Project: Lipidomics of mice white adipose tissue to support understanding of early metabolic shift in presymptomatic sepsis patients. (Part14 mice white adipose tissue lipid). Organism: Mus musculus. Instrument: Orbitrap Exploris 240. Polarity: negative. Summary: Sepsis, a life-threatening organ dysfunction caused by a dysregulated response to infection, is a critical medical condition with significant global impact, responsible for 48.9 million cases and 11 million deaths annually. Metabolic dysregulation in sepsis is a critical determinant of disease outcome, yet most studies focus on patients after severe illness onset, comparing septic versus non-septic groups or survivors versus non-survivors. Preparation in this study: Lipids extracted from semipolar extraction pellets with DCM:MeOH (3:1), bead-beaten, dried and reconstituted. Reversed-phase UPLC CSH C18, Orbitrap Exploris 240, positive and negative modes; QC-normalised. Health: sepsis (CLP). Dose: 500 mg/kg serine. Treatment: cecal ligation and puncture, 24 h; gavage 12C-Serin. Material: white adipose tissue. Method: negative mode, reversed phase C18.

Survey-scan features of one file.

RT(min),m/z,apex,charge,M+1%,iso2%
1.05,524.969,2.9e5,-,-,-
1.06,513.941,6.9e5,1,35,100
1.06,525.967,4.3e5,1,27,-
1.06,517.935,2.1e5,-,-,-
1.06,588.331,1.0e5,-,-,-
1.06,524.278,1.0e5,-,-,-
1.07,435.082,5.7e5,1,42,22
1.07,509.966,3.8e5,-,-,-
1.07,868.080,2.3e5,-,-,-
1.07,425.053,1.9e5,-,-,-
1.07,680.075,1.6e5,-,-,-
1.07,754.093,1.4e5,-,-,-
1.07,666.096,1.3e5,-,-,-
1.07,614.020,1.3e5,-,-,-
1.07,536.043,9.5e4,-,-,-
1.08,519.995,7.6e5,1,32,-
1.08,571.973,6.3e5,1,35,53
1.08,814.061,6.2e5,1,77,59
1.08,864.090,5.8e5,1,75,-
1.08,564.330,5.0e5,1,39,-
1.08,203.087,4.4e5,-,-,-
1.08,582.002,4.4e5,1,40,32
1.08,845.165,4.2e5,1,54,-
1.08,534.969,4.0e5,1,45,73
1.08,530.024,3.6e5,1,46,-
1.08,547.073,3.5e5,1,37,23
1.08,600.007,3.2e5,1,43,-
1.08,547.939,3.0e5,1,41,-
1.08,571.054,2.9e5,1,43,-
1.08,549.010,2.9e5,1,39,-
1.08,475.071,2.3e5,-,-,-
1.08,553.049,2.2e5,1,41,-
1.08,501.904,2.2e5,-,-,-
1.08,203.074,2.1e5,-,-,-
1.08,293.212,1.7e5,1,30,-
1.08,519.078,1.7e5,1,42,-
1.08,538.981,1.7e5,-,-,-
1.08,546.073,1.4e5,-,-,-
1.08,555.970,1.4e5,1,44,59
1.08,505.943,1.3e5,-,-,-
1.08,540.978,1.3e5,-,-,-
1.08,201.071,1.2e5,-,-,-
1.08,576.027,1.2e5,-,-,-
1.08,826.117,1.2e5,-,-,-
1.08,654.807,1.1e5,-,-,-
1.08,470.020,9.7e4,-,-,-
1.08,567.995,9.4e4,-,-,-
1.09,544.997,4.8e5,1,46,26
1.09,549.936,3.4e5,1,35,48
1.09,589.978,3.0e5,1,32,46
1.09,477.067,1.6e5,-,-,-
1.09,271.228,1.3e5,-,-,-
1.09,530.945,1.2e5,-,-,-
1.09,624.050,1.1e5,-,-,-
1.09,378.858,9.6e4,-,-,-
1.14,297.243,4.7e5,1,22,-
1.14,551.983,1.4e5,1,41,-
1.14,476.278,1.2e5,-,-,-
1.15,533.058,9.7e4,-,-,-
1.17,609.038,1.6e5,1,51,31
1.18,263.889,9.2e4,-,-,-
1.19,205.840,4.0e5,-,-,-
1.21,313.968,9.2e4,-,-,-
1.22,204.974,1.5e5,-,-,-
1.23,215.868,4.4e5,-,-,-
1.23,209.834,1.5e5,-,-,-
1.24,207.837,4.7e5,-,-,-
1.25,221.842,4.3e5,-,-,-
1.25,303.939,1.2e5,-,-,-
1.26,305.936,9.3e4,-,-,-
1.27,283.031,4.9e5,-,-,-
1.27,501.940,2.3e5,1,33,17
1.27,505.980,1.8e5,1,30,-
1.27,371.066,1.0e5,1,27,-
1.27,571.929,1.0e5,-,-,-
1.28,563.033,2.1e5,-,-,-
1.30,341.049,2.9e5,-,-,-
1.30,540.186,9.0e4,-,-,-
1.32,219.845,6.7e5,-,-,-
1.32,473.282,1.5e5,1,29,-
1.33,256.955,6.1e5,-,-,-
1.33,470.085,3.5e5,1,22,85
1.33,217.865,2.7e5,-,-,-
1.34,480.114,2.1e5,1,26,56
1.34,229.920,1.7e5,-,-,-
1.35,562.012,6.8e5,1,38,33
1.35,476.119,5.9e5,1,20,67
1.35,587.960,3.3e5,1,45,72
1.35,515.956,3.0e5,1,33,-
1.35,486.148,2.5e5,1,17,30
1.35,352.854,2.3e5,-,-,-
1.35,544.997,2.1e5,1,47,27
1.35,597.988,2.0e5,1,46,-
1.35,436.059,1.5e5,-,-,-
1.35,530.024,1.5e5,1,42,-
1.35,496.176,1.4e5,-,-,-
1.35,592.021,1.3e5,1,49,-
1.35,417.135,1.2e5,-,-,-
1.35,591.955,1.1e5,-,-,-
1.35,829.113,1.0e5,1,71,-
1.36,540.331,4.7e5,1,26,-
1.36,298.047,3.3e5,-,-,-
1.36,581.997,2.4e5,1,42,-
1.36,563.069,2.2e5,1,47,38
1.36,499.072,2.1e5,1,34,57
1.36,514.093,2.1e5,-,-,-
1.36,579.063,2.0e5,1,30,-
1.36,299.043,1.9e5,-,-,-
1.36,571.971,1.7e5,1,54,64
1.36,520.996,1.3e5,-,-,-
1.36,426.031,1.2e5,-,-,-
1.36,555.978,1.0e5,-,-,-
1.36,828.113,1.0e5,-,-,-
1.36,467.223,9.3e4,-,-,-
1.36,423.074,9.1e4,-,-,-
1.37,502.138,1.1e5,1,37,-
1.37,346.018,9.7e4,-,-,-
1.39,591.987,5.3e5,-,-,-
1.39,573.926,2.1e5,-,-,-
1.40,592.986,3.5e5,1,43,-
1.40,571.929,2.7e5,-,-,-
1.40,512.096,2.7e5,-,-,-
1.40,549.014,1.6e5,-,-,-
1.40,567.942,1.4e5,-,-,-
1.40,569.939,1.0e5,-,-,-
1.41,902.132,3.1e5,-,-,-
1.41,447.064,2.6e5,-,-,-
1.41,225.008,2.2e5,-,-,-
1.41,703.348,2.1e5,-,-,-
1.41,299.259,2.1e5,-,-,-
1.41,904.131,1.6e5,-,-,-
1.42,623.954,5.5e5,1,46,55
1.42,621.957,4.5e5,1,47,-
1.42,621.091,4.3e5,1,53,33
1.42,610.984,3.2e5,-,-,-
1.42,663.996,3.1e5,1,42,-
1.42,593.097,3.1e5,1,36,-
1.42,203.074,2.6e5,-,-,-
1.42,499.091,2.2e5,-,-,-
1.42,452.278,2.2e5,-,-,-
1.42,641.377,2.1e5,-,-,-
1.42,201.071,1.4e5,-,-,-
1.42,688.038,1.2e5,-,-,-
1.42,689.039,1.0e5,-,-,-
1.42,377.273,9.6e4,-,-,-
1.42,551.012,9.2e4,-,-,-
1.44,645.992,7.1e5,1,62,81
1.44,604.042,5.8e5,1,41,-
1.44,203.087,5.7e5,-,-,-
1.44,656.020,5.7e5,1,54,34
1.44,619.016,5.0e5,1,44,37
1.44,583.985,4.7e5,1,32,-
1.44,608.989,4.2e5,-,-,-
1.44,224.027,4.2e5,-,-,-
1.44,674.025,4.1e5,1,46,-
1.44,240.059,3.5e5,-,-,-
1.44,609.987,3.2e5,-,-,-
1.44,463.095,3.2e5,-,-,-
1.44,225.025,3.0e5,-,-,-
1.44,549.091,2.7e5,1,48,108
1.44,497.092,2.6e5,-,-,-
1.44,975.155,2.6e5,-,-,-
1.44,974.156,2.3e5,-,-,-
1.44,572.384,2.0e5,-,-,-
1.44,566.346,1.9e5,-,-,-
1.44,629.989,1.7e5,-,-,-
1.44,620.092,1.7e5,-,-,-
1.44,561.041,1.7e5,-,-,-
1.44,487.113,1.5e5,-,-,-
1.44,507.121,1.3e5,-,-,-
1.44,614.997,1.3e5,-,-,-
1.44,227.492,1.2e5,-,-,-
1.44,635.000,1.1e5,-,-,-
1.44,305.917,9.4e4,-,-,-
1.44,513.369,9.2e4,-,-,-
1.45,645.073,4.2e5,1,55,28
1.45,627.067,3.3e5,1,45,39
1.45,241.056,2.8e5,-,-,-
1.45,623.029,2.6e5,1,60,-
1.45,640.016,2.5e5,1,35,44
1.45,731.257,1.9e5,-,-,-
1.45,750.181,1.9e5,-,-,-
1.45,613.000,1.6e5,-,-,-
1.45,498.093,1.5e5,-,-,-
1.45,631.987,1.3e5,-,-,-
1.46,665.995,1.7e5,-,-,-
1.46,611.985,1.1e5,-,-,-
1.49,485.338,5.7e5,1,26,-
1.49,517.239,1.6e5,-,-,-
1.49,474.097,1.2e5,-,-,-
1.49,527.138,1.2e5,-,-,-
1.50,478.294,2.0e5,1,27,-
1.51,571.929,1.5e5,1,44,-
1.51,678.978,1.0e5,-,-,-
1.52,591.987,7.6e5,1,41,29
1.52,563.033,6.8e5,1,37,28
1.52,462.080,6.7e5,1,18,90
1.52,225.008,5.0e5,-,-,-
1.52,466.074,2.0e5,-,-,-
1.52,417.207,1.6e5,-,-,-
